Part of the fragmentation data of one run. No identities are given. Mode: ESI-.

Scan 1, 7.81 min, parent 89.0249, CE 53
strong (>30%): 89.025
weak (<5%): 71.014 87.009

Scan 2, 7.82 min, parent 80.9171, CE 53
strong (>30%): 80.917

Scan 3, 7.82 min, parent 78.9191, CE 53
strong (>30%): 78.919

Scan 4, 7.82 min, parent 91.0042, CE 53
strong (>30%): 50.721 53.498 54.362 83.313

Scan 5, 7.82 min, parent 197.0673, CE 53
strong (>30%): 151.062
medium (5-30%): 75.730 87.259 87.835 91.976 111.834 165.527

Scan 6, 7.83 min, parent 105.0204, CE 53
strong (>30%): 72.993 75.009 105.020
medium (5-30%): 51.031 59.014 60.948 67.883 75.907 91.972 91.977

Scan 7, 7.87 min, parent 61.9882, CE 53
strong (>30%): 61.988

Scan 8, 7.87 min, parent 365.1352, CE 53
strong (>30%): 91.975 116.052 172.006 203.052 235.070 272.006

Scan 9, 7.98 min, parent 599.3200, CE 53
strong (>30%): 78.959
medium (5-30%): 96.971 150.172 152.997 248.751 283.263 284.267 535.762 572.581

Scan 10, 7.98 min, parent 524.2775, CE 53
strong (>30%): 78.959 524.279
medium (5-30%): 91.974 140.013
weak (<5%): 59.014 128.958 196.038

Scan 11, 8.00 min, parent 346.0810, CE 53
strong (>30%): 59.793 65.528 79.958 82.558 91.973 156.432 197.187

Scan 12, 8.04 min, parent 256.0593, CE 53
strong (>30%): 65.041 91.977 96.961 256.059

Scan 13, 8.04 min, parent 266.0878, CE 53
strong (>30%): 66.911 91.972 91.977 182.134 215.752

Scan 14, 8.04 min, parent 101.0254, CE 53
strong (>30%): 57.034 91.976
medium (5-30%): 91.971

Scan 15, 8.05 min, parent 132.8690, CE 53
strong (>30%): 71.014 115.005 132.869
medium (5-30%): 72.993 114.011

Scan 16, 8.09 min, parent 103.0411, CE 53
strong (>30%): 57.034 59.014 73.030 103.041
medium (5-30%): 80.979 84.887

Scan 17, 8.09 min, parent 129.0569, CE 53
strong (>30%): 67.050 81.061 84.944 91.976

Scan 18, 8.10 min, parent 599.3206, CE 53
strong (>30%): 78.959
medium (5-30%): 80.964 96.971 152.997 284.268 285.271
weak (<5%): 132.119 193.840 289.904

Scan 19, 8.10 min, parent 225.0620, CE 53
strong (>30%): 80.917 91.975
medium (5-30%): 70.965 173.917

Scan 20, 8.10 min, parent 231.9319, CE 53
strong (>30%): 56.406 61.867 63.842 67.355 72.321 85.085 91.975 99.927 106.516 132.583 180.635 183.505 187.440 219.593

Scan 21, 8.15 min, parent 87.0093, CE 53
strong (>30%): 87.009
medium (5-30%): 86.667

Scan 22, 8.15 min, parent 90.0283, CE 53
strong (>30%): 90.029
weak (<5%): 52.754 53.067 76.488 77.613 81.848 87.832

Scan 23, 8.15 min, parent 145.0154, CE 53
strong (>30%): 51.330 51.457 61.631 64.715 91.975 134.178 139.316

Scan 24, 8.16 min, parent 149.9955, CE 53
strong (>30%): 76.521 83.281 91.977 93.172 102.219 106.006
medium (5-30%): 67.243

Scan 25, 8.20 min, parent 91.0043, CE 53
strong (>30%): 61.275 62.710 63.150 65.400 69.753 75.084 86.684

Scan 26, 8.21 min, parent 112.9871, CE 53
strong (>30%): 68.996
medium (5-30%): 59.992 85.030 91.977

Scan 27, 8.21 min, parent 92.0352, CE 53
strong (>30%): 92.035
medium (5-30%): 53.795 75.146 83.393

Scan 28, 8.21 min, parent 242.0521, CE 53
strong (>30%): 61.988
medium (5-30%): 50.107 51.216 66.218 194.012 210.537

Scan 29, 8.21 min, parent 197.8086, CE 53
strong (>30%): 160.843 162.840 197.809
weak (<5%): 74.988

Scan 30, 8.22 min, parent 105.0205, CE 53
strong (>30%): 72.993 105.021
medium (5-30%): 59.014 75.009 100.091

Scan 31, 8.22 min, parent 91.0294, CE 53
strong (>30%): 91.030
medium (5-30%): 74.849 84.335

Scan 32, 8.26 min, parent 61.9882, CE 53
strong (>30%): 61.988

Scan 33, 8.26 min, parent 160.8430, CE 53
strong (>30%): 91.974
medium (5-30%): 51.298 60.108 63.753 66.813 78.162 78.755 89.958 98.413

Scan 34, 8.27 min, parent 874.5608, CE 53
strong (>30%): 78.959 814.539 874.562
medium (5-30%): 91.974 188.873 425.437 445.408 659.599 733.893 800.140

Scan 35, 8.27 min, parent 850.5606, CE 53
strong (>30%): 78.959 790.541 850.563
medium (5-30%): 76.046 92.900 95.870 255.233 279.233 342.771
weak (<5%): 63.079

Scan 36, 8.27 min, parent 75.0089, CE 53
strong (>30%): 75.009
medium (5-30%): 68.181 73.183

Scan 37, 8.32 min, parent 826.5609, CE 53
strong (>30%): 78.959 767.543
medium (5-30%): 59.014 255.234 256.236
weak (<5%): 91.956 91.972

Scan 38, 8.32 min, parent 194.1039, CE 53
strong (>30%): 91.975
medium (5-30%): 53.433 84.485 89.762 98.216 136.276

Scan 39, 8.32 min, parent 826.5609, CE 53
strong (>30%): 78.959 768.555
medium (5-30%): 70.093 208.767 255.232 279.232 305.247 653.909

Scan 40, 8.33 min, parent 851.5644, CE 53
strong (>30%): 78.959 91.974 791.545 851.566
medium (5-30%): 80.999 255.234 256.238 313.807 361.042 369.782 477.901 557.105

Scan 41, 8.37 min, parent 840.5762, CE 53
strong (>30%): 78.959 91.972 91.978 780.556 840.584
medium (5-30%): 89.112 128.972 513.287

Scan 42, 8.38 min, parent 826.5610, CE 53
strong (>30%): 78.959 279.233 768.555
medium (5-30%): 92.068 168.044 255.233 281.249 305.250
weak (<5%): 391.846 448.391 500.182 780.672

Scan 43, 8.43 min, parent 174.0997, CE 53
strong (>30%): 75.013 156.076 174.100

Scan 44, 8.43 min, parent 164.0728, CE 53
strong (>30%): 148.050
medium (5-30%): 72.009 73.013 91.974 158.180

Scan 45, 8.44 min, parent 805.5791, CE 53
strong (>30%): 78.959 255.233 281.250 745.561 805.577
medium (5-30%): 241.859 256.237 280.236 282.252 382.801 539.176 540.736 652.878 670.136

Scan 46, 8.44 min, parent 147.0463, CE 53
strong (>30%): 57.034 71.077 85.030 87.009 147.046

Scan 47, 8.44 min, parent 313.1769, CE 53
strong (>30%): 59.014 71.014 85.030 91.977 93.036 137.026 147.047 164.073
medium (5-30%): 72.993

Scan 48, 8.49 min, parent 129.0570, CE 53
strong (>30%): 59.064 62.465 80.469 81.272 81.475 86.356 102.823

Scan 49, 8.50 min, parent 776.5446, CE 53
strong (>30%): 78.959 253.218 716.520 776.542
medium (5-30%): 91.971 91.977 143.909 154.852 202.832 255.232 287.227 444.381

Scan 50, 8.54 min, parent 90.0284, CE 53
strong (>30%): 90.028
weak (<5%): 57.758 59.264 68.366 81.425 84.329 84.905

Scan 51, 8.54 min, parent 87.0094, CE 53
strong (>30%): 87.009
medium (5-30%): 52.871 56.293 57.247 60.105 61.426 77.158 85.413

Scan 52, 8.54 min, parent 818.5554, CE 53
strong (>30%): 78.959 759.540
medium (5-30%): 61.988 91.973 168.045 171.103 224.134 255.233 256.237 264.723 277.219 278.222 295.229 492.417

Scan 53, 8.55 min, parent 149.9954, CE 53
strong (>30%): 91.974 106.006 149.995

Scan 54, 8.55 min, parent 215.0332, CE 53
strong (>30%): 91.975
medium (5-30%): 181.645 191.885

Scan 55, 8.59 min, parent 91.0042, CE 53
strong (>30%): 57.409 63.930 65.401 73.267 74.859 75.829

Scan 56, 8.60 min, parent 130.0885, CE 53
strong (>30%): 130.089
weak (<5%): 51.735 55.294 55.908 63.173 65.324 67.417

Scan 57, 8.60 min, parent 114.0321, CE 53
strong (>30%): 114.032
medium (5-30%): 59.025 71.025
weak (<5%): 51.278 54.513

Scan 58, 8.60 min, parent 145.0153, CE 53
strong (>30%): 101.025
medium (5-30%): 57.034 83.051 89.074

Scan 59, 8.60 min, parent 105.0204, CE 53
strong (>30%): 72.993 75.009 105.021
medium (5-30%): 59.014
weak (<5%): 80.936

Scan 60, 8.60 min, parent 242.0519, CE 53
strong (>30%): 61.752 68.446 74.893 117.291 119.666 139.616 141.375 146.107 167.676

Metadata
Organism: Rattus norvegicus
Acquired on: Thermo Q Exactive Orbitrap
Dose: 15 mg/kg/day
Treatment: fluoxetine
Time: 3 weeks treatment
Health: control (group housed)
Material: serum
Sample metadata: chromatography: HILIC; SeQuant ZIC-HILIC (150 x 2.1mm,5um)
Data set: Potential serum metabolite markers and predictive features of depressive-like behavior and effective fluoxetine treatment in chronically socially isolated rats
